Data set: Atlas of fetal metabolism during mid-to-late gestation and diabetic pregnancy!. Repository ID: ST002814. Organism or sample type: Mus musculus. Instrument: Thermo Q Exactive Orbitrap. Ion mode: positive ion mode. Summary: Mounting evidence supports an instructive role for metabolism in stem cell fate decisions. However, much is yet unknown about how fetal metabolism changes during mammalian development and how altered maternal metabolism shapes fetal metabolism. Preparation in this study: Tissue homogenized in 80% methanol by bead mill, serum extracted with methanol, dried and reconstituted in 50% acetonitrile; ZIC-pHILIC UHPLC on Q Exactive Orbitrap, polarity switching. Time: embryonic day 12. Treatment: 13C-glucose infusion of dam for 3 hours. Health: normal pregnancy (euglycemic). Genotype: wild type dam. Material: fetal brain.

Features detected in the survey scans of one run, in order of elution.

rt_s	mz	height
1098	508.8455	3.4e4
1098	552.8093	2.7e4
1098	990.7568	1.7e4
1098	257.0988	1.7e4
1098	104.0085	1.3e4
1098	623.8272	1.0e4
1098	186.9563	9.9e3
1098	720.7746	9.7e3
1098	118.0057	9.6e3
1098	791.7904	9.2e3
1098	622.3564	8.5e3
1098	980.2665	8.2e3
1101	128.9911	5.2e4
1101	105.0425	4.7e4
1101	128.9586	3.9e4
1101	147.9978	3.9e4
1101	128.9155	3.6e4
1101	169.0030	2.1e4
1101	143.9845	1.8e4
1101	168.9536	1.8e4
1101	128.9602	1.6e4
1101	808.7964	1.6e4
1101	165.0118	1.1e4
1101	934.7702	9.7e3
1101	127.0754	5.0e3
1104	235.0798	3.3e4
1104	682.8234	2.1e4
1104	777.7968	1.8e4
1104	724.8145	1.8e4
1104	713.8234	1.6e4
1104	892.7792	1.4e4
1104	850.7885	1.4e4
1104	819.7868	1.4e4
1104	735.8054	1.3e4
1104	861.7792	1.2e4
1108	732.8020	3.6e4
1108	648.8196	3.2e4
1108	564.8378	3.1e4
1108	816.7838	2.8e4
1108	396.8475	2.6e4
1108	502.8372	2.4e4
1108	626.8378	2.1e4
1108	710.8192	2.1e4
1108	440.8375	2.1e4
1108	586.8191	1.9e4
1108	900.7663	1.8e4
1108	462.8188	1.7e4
1108	168.0434	6.1e3
1111	250.8910	2.2e5
1111	312.8911	1.3e5
1111	290.8833	9.3e4
1111	334.8729	8.7e4
1111	290.9092	6.5e4
1111	396.8733	6.4e4
1111	228.9093	5.6e4
1111	542.8556	5.5e4
1111	186.9177	5.0e4
1111	356.8548	4.1e4
1111	374.8913	3.8e4
1111	418.8553	2.9e4
1111	480.8553	2.6e4
1111	268.9015	2.5e4
1111	224.9118	1.8e4
1111	458.8735	1.8e4
1111	144.9327	1.4e4
1111	252.8892	1.3e4
1111	86.9090	8.2e3
1115	350.8469	6.5e4
1115	306.8574	5.6e4
1115	558.8295	4.8e4
1115	412.8471	4.5e4
1115	390.8652	2.8e4
1115	372.8287	2.7e4
1115	84.9117	1.7e4
1115	222.9167	1.5e4
1115	330.8627	1.2e4
1115	228.0061	9.4e3
1115	112.9799	9.0e3
1115	153.1271	7.6e3
1118	266.8649	1.8e5
1118	328.8650	9.3e4
1118	428.8212	4.8e4
1118	366.8209	4.6e4
1118	574.8034	3.8e4
1118	144.8806	3.1e4
1118	156.9452	2.8e4
1118	268.8630	2.5e4
1118	490.8212	2.0e4
1118	712.7145	2.0e4
1118	388.8025	1.8e4
1118	144.9081	1.7e4
1118	144.9335	1.7e4
1118	284.8753	1.3e4
1118	78.9378	1.1e4
1118	430.8188	9.4e3
1118	368.8187	8.1e3
1118	244.9246	7.7e3
1122	122.9455	2.1e5
1122	202.8916	8.1e4
1122	306.8832	7.6e4
1122	244.8831	7.1e4
1122	590.7776	4.6e4
1122	322.8313	4.4e4
1122	628.7332	3.7e4
1122	728.6891	2.6e4
1122	272.0322	1.9e4
1122	528.7770	1.8e4
1122	690.7326	1.8e4
1122	144.9212	1.6e4
1122	790.6881	1.4e4
1122	178.9025	1.4e4
1122	404.7769	1.4e4
1122	592.7754	1.4e4
1122	246.8814	1.1e4
1122	466.7767	1.1e4
1122	212.0792	9.5e3
1122	148.0965	6.9e3
1125	282.8388	2.2e5
1125	344.8389	1.2e5
1125	80.9543	6.2e4
1125	284.8370	4.9e4
1125	160.8464	3.2e4
1125	544.7514	3.1e4
1125	94.9187	1.8e4
1125	124.9436	1.7e4
1125	828.6443	1.7e4
1125	508.7936	1.2e4
1125	200.9349	1.2e4
1125	220.8636	1.1e4
1125	666.6884	1.1e4
1125	546.7488	9.6e3
1125	766.6425	9.5e3
1128	606.7514	7.2e4
1128	382.7948	6.1e4
1128	338.8051	4.5e4
1128	644.7070	4.4e4
1128	406.8394	4.1e4
1128	744.6630	3.3e4
1128	222.9013	2.9e4
1128	346.8368	2.7e4
1128	608.7495	2.5e4
1128	706.7066	2.3e4
1128	421.1722	2.2e4
1128	94.9046	1.5e4
1128	420.7508	1.4e4
1128	482.7514	1.4e4
1128	340.8033	1.4e4
1128	928.6012	1.3e4
1128	176.8911	1.3e4
1128	582.7065	1.3e4
1128	633.7158	1.3e4
1128	302.8089	1.3e4
1128	342.8268	1.3e4
1128	682.6609	1.2e4
1128	808.6618	1.2e4
1128	78.9748	1.1e4
1128	702.6703	1.0e4
1128	351.0981	1.0e4
1128	591.7243	9.8e3
1128	775.6617	8.6e3
1128	78.9636	8.0e3
1128	351.1305	8.0e3
1128	462.1450	7.5e3
1128	138.9368	7.1e3
1132	314.7865	2.0e5
1132	218.8654	1.5e5
1132	438.7871	1.3e5
1132	288.0060	1.2e5
1132	300.8108	1.1e5
1132	460.7689	1.1e5
1132	422.8132	1.1e5
1132	180.8711	1.0e5
1132	243.9800	1.0e5
1132	234.8393	9.8e4
1132	79.9902	9.4e4
1132	622.7252	9.2e4
1132	522.7694	7.8e4
1132	316.7846	7.2e4
1132	362.8106	7.1e4
1132	444.7950	6.9e4
1132	398.7689	6.4e4
1132	660.6810	6.3e4
1132	324.8549	6.1e4
1132	240.8731	5.4e4
1132	624.7235	5.0e4
1132	354.7789	4.7e4
1132	440.7849	4.5e4
1132	462.7668	4.1e4
1132	160.8940	3.9e4
1132	414.7430	3.9e4
1132	506.7954	3.8e4
1132	560.7249	3.7e4
1132	172.9191	3.6e4
1132	160.9081	3.3e4
1132	760.6368	3.2e4
1132	160.8483	3.2e4
1132	722.6805	3.1e4
1132	424.8112	3.1e4
1132	160.8806	3.0e4
1132	524.7676	2.9e4
1132	160.8955	2.6e4
1132	164.8973	2.6e4
1132	194.8766	2.5e4
1132	370.7531	2.4e4
1132	822.6372	2.3e4
1132	844.6191	2.2e4
1132	576.6986	2.1e4
1132	384.7926	2.0e4
1132	157.9793	2.0e4
1132	446.7928	2.0e4
1132	98.9262	1.9e4
1132	806.6627	1.8e4
1132	416.7407	1.8e4
1132	280.8271	1.8e4
1132	846.6185	1.7e4
1132	498.7249	1.6e4
1132	81.9883	1.5e4
1132	678.6528	1.4e4
1132	598.6797	1.4e4
1132	784.6484	1.4e4
1132	626.7245	1.4e4
1132	160.9100	1.3e4
1132	798.5921	1.3e4
1132	782.6170	1.3e4
1132	692.6800	1.3e4
1132	318.7828	1.2e4
1132	946.5728	1.2e4
1132	634.7149	1.1e4
1132	112.9313	1.1e4
1132	653.6924	1.1e4
1132	683.6930	1.1e4
1132	178.9369	1.1e4
1132	350.0061	1.0e4
1132	200.9205	9.9e3
1132	160.9293	9.8e3
1132	408.8373	9.6e3
1132	664.6794	9.5e3
1132	178.8650	9.3e3
1132	178.8109	9.1e3
1132	611.7017	9.0e3
1132	240.8862	8.8e3
1132	795.6391	8.7e3
1132	603.7145	7.7e3
1132	800.5895	7.5e3
1132	898.5474	7.0e3
1135	476.7430	7.7e4
1135	538.7432	6.5e4
1135	638.6989	6.3e4
1135	94.9542	4.1e4
1135	176.8687	3.9e4
1135	640.6973	3.7e4
1135	478.7410	3.6e4
1135	137.9800	3.2e4
1135	540.7413	2.8e4
1135	738.6537	2.5e4
1135	676.6547	2.4e4
1135	400.7670	2.3e4
1135	176.8107	2.2e4
1135	356.7769	2.0e4
1135	273.0728	1.7e4
1135	944.5760	1.7e4
1135	724.6798	1.6e4
1135	198.8982	1.6e4
1135	740.6532	1.4e4
1135	691.6803	1.4e4
1135	824.6365	1.4e4
1135	245.9783	1.3e4
1135	160.8922	1.3e4
1135	734.6711	1.3e4
1135	675.7066	1.3e4
1135	708.7048	1.2e4
1135	684.6923	1.2e4
1135	610.7023	1.1e4
1135	89.0689	1.1e4
1135	838.6105	1.0e4
1135	578.6966	1.0e4
1135	710.6581	1.0e4
1135	960.5482	9.9e3
1135	650.6886	9.7e3
1135	178.8987	9.3e3
1135	602.7154	9.1e3
1135	840.6095	8.9e3
1135	703.6699	8.8e3
1135	143.9265	8.3e3
1135	133.9793	8.2e3
1135	753.6476	7.2e3
1138	277.0941	7.2e4
1138	198.9224	6.5e4
1138	232.0398	5.2e4
1138	176.8480	4.8e4
1138	176.8999	4.5e4
1138	94.9194	3.5e4
1138	94.9549	3.5e4
1138	160.8778	3.4e4
1138	212.0590	2.9e4
1138	254.8644	2.5e4
1138	152.9199	2.5e4
1138	860.5929	1.9e4
1138	94.9270	1.7e4
1138	862.5922	1.3e4
1138	700.6663	1.2e4
1138	250.0933	1.2e4
1138	250.1559	1.1e4
1138	250.0053	1.1e4
1138	882.5738	1.1e4
1138	792.6354	1.0e4
1138	726.6815	1.0e4
1138	180.9856	8.8e3
1138	619.6882	8.5e3
1142	662.6792	2.5e4
1142	153.9575	2.3e4
1142	94.9337	1.7e4
1142	661.6810	1.4e4
1142	742.6567	1.2e4
1142	802.6267	8.4e3
1142	922.5928	8.1e3
1142	778.6088	7.7e3
1142	876.5661	7.5e3
1146	776.6099	1.1e4
1146	733.6709	1.1e4
1146	249.9473	1.0e4
1146	569.7109	7.7e3
1149	118.1003	6.3e3
1153	568.7105	6.8e3
1160	118.0726	6.2e3
1160	90.1111	5.4e3
1163	250.0086	6.7e3
1163	649.6884	5.5e3
1166	418.7549	1.0e4
1166	174.9172	5.7e3
1166	198.0066	5.5e3
1170	212.0595	3.7e4
1170	336.8096	1.7e4
1173	118.1203	8.7e3
1173	454.7234	8.1e3
1173	280.8435	5.9e3
1173	171.1716	5.8e3
1173	256.8623	5.3e3
1173	118.0820	4.6e3
1177	234.8648	1.8e4
1177	212.0804	1.6e4
1177	290.8313	1.3e4
1177	332.7879	1.3e4
1177	372.7770	1.0e4
1177	212.8516	8.7e3
1177	212.0691	7.6e3
1177	520.6928	6.9e3
1177	292.8295	6.0e3
1177	374.7747	5.4e3
1177	173.1362	5.0e3
1177	500.7000	4.7e3
1180	212.1234	1.2e4
1180	332.8410	1.1e4
1180	402.7813	6.6e3
1180	536.6675	6.1e3
1180	252.8407	4.4e3
1183	250.8428	2.2e4
1183	257.1515	1.5e4
1183	320.8359	1.2e4
1183	356.8030	1.2e4
1183	282.8803	5.3e3
1183	346.8366	5.3e3
1183	73.0654	4.5e3
1187	238.8906	1.7e4
1187	274.8576	1.7e4
1187	316.8145	1.3e4
1187	250.8962	1.0e4
1187	410.8183	1.0e4
1187	438.7492	9.9e3
1187	174.8956	9.6e3
1187	236.8629	7.8e3
1187	422.7742	7.6e3
1187	212.9114	6.5e3
1187	504.7198	6.5e3
1187	294.8851	5.5e3
1187	276.8554	5.4e3
1191	212.0624	4.7e4
1191	218.8910	2.8e4
1191	212.0509	1.4e4
1191	394.8449	1.3e4
1191	196.8779	1.1e4
1191	235.9564	1.0e4
1191	220.8893	9.9e3
1191	372.8625	9.6e3
1191	316.8675	7.3e3
1191	212.9405	7.3e3
1191	244.9246	6.3e3
1191	328.8733	6.2e3
1191	235.9025	6.2e3
1191	171.0885	4.9e3
1191	371.9885	4.6e3
1191	150.0264	3.8e3
1194	212.1303	4.3e4
1194	142.0263	3.1e4
1194	266.8649	2.4e4
1194	234.8693	2.2e4
1194	272.0322	1.7e4
1194	258.8836	1.6e4
1194	328.8648	1.3e4
1194	300.8404	1.2e4
